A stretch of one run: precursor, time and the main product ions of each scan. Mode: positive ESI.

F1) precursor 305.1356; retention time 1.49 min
{"peaks": [[114.068, 11], [150.056, 33], [217.060, 11], [228.078, 14], [245.102, 37], [246.089, 22], [263.114, 100], [264.113, 10], [288.113, 23], [305.133, 17]]}

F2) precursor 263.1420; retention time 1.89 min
{"peaks": [[104.055, 6], [115.054, 6], [118.065, 4], [120.080, 22], [142.067, 14], [145.028, 5], [170.060, 100], [171.062, 10], [177.055, 6], [188.069, 29]]}

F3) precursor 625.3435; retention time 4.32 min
{"peaks": [[477.989, 5], [540.007, 11], [558.016, 4], [622.029, 100], [623.032, 26]]}

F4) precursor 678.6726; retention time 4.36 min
{"peaks": [[155.083, 9], [159.090, 14], [203.103, 30], [228.136, 13], [245.129, 10], [302.064, 12], [333.060, 38], [367.211, 100], [368.214, 15], [369.225, 9]]}

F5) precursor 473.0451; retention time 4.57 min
{"peaks": [[129.104, 6], [303.050, 100], [304.056, 23], [342.002, 5], [359.007, 13], [377.017, 43], [378.024, 5], [395.028, 57], [396.031, 8]]}

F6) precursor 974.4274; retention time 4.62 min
{"peaks": [[70.066, 8], [86.096, 5], [129.100, 5], [132.065, 14], [226.156, 4], [229.118, 100], [230.120, 12], [303.050, 5], [916.638, 3], [941.659, 4]]}

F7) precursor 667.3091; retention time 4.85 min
{"peaks": [[127.040, 7], [129.103, 4], [145.049, 14], [149.131, 4], [421.350, 4], [439.354, 5], [622.027, 100], [623.028, 20]]}

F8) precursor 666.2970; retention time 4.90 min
{"peaks": [[85.029, 10], [127.038, 13], [129.057, 13], [141.019, 10], [145.050, 15], [147.058, 10], [419.333, 15], [437.343, 11], [622.030, 100], [623.028, 11]]}

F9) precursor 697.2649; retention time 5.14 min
{"peaks": [[137.061, 86], [161.060, 63], [187.076, 41], [265.086, 26], [285.111, 49], [297.113, 83], [309.113, 28], [321.112, 100], [335.130, 47], [445.166, 27]]}

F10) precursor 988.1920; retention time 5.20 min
{"peaks": [[86.097, 30], [120.080, 100], [171.149, 23], [233.165, 16], [260.124, 66], [979.689, 17], [979.941, 20], [980.190, 19], [986.440, 33], [986.689, 64]]}

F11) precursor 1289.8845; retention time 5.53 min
{"peaks": [[120.080, 10], [171.150, 15], [329.195, 22], [492.256, 17], [1245.869, 15], [1246.204, 16], [1280.221, 10], [1280.563, 12], [1280.888, 10], [1289.886, 100]]}

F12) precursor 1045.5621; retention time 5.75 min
{"peaks": [[129.053, 6], [203.178, 7], [217.196, 7], [405.352, 14], [406.354, 8], [423.362, 100], [424.367, 26], [441.376, 8], [581.385, 9], [599.395, 11]]}

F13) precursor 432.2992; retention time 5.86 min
{"peaks": [[136.062, 100], [137.042, 8], [137.062, 10], [139.112, 4], [414.283, 5], [432.296, 25]]}

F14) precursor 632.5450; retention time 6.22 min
{"peaks": [[280.266, 5], [281.267, 4], [298.274, 14], [299.277, 5], [316.285, 100], [317.286, 28]]}

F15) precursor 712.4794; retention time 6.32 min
{"peaks": [[250.253, 5], [280.264, 100], [281.267, 21], [298.274, 10]]}

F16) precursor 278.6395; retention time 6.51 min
{"peaks": [[104.108, 46], [112.990, 19], [125.000, 22], [131.001, 20], [136.931, 18], [154.943, 17], [180.957, 30], [184.074, 100], [198.968, 29], [216.977, 21]]}

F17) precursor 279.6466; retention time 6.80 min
{"peaks": [[104.108, 56], [112.990, 19], [124.998, 19], [136.931, 27], [162.947, 22], [172.951, 19], [180.959, 22], [184.074, 100], [198.968, 34], [228.979, 19]]}

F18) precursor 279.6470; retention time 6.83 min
{"peaks": [[104.107, 54], [112.990, 29], [125.000, 39], [136.930, 24], [154.941, 31], [172.953, 31], [180.959, 37], [184.073, 100], [198.969, 30], [216.979, 24]]}

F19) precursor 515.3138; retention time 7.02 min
{"peaks": [[86.097, 4], [104.107, 34], [146.982, 17], [184.073, 3], [313.274, 20], [314.278, 3], [459.249, 100], [460.253, 15], [478.329, 8], [515.313, 4]]}

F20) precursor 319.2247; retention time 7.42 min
{"peaks": [[198.081, 5], [319.226, 100]]}

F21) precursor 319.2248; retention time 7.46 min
{"peaks": [[319.225, 100]]}

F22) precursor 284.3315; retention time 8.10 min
{"peaks": [[171.045, 6], [201.054, 11], [284.332, 100]]}

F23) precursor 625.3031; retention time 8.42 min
{"peaks": [[477.990, 4], [540.006, 11], [558.015, 3], [622.028, 100], [623.032, 27]]}

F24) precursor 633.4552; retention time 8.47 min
{"peaks": [[633.344, 2], [633.456, 100]]}

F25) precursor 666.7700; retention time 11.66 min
{"peaks": [[135.000, 6], [651.433, 12], [666.769, 100]]}

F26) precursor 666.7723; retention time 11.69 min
{"peaks": [[394.254, 8], [417.245, 9], [475.288, 9], [651.433, 9], [651.768, 11], [666.775, 100]]}

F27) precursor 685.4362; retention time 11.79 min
{"peaks": [[683.421, 2], [685.437, 100]]}

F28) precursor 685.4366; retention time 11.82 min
{"peaks": [[132.987, 1], [685.435, 100]]}

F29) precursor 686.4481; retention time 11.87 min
{"peaks": [[132.990, 5], [135.002, 7], [365.223, 7], [671.126, 8], [686.445, 100]]}

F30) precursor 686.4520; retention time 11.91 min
{"peaks": [[135.003, 6], [394.248, 6], [481.306, 6], [670.787, 5], [683.437, 4], [686.452, 100]]}

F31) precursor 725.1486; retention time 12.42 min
{"peaks": [[394.241, 6], [481.308, 5], [685.439, 11], [709.810, 10], [710.150, 5], [725.145, 100]]}

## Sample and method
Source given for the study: food metagenome
Acquired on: maXis
Method: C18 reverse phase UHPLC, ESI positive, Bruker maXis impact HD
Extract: ethanol-water (19:1)
Material: Beans_string_green_cooked_NS_as_to_form_fat_not_added_in_cooking
Food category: food_source_plant
Setting: solid material, frozen
Study: GFOP - Food - Beverage - Data set 1
Tags: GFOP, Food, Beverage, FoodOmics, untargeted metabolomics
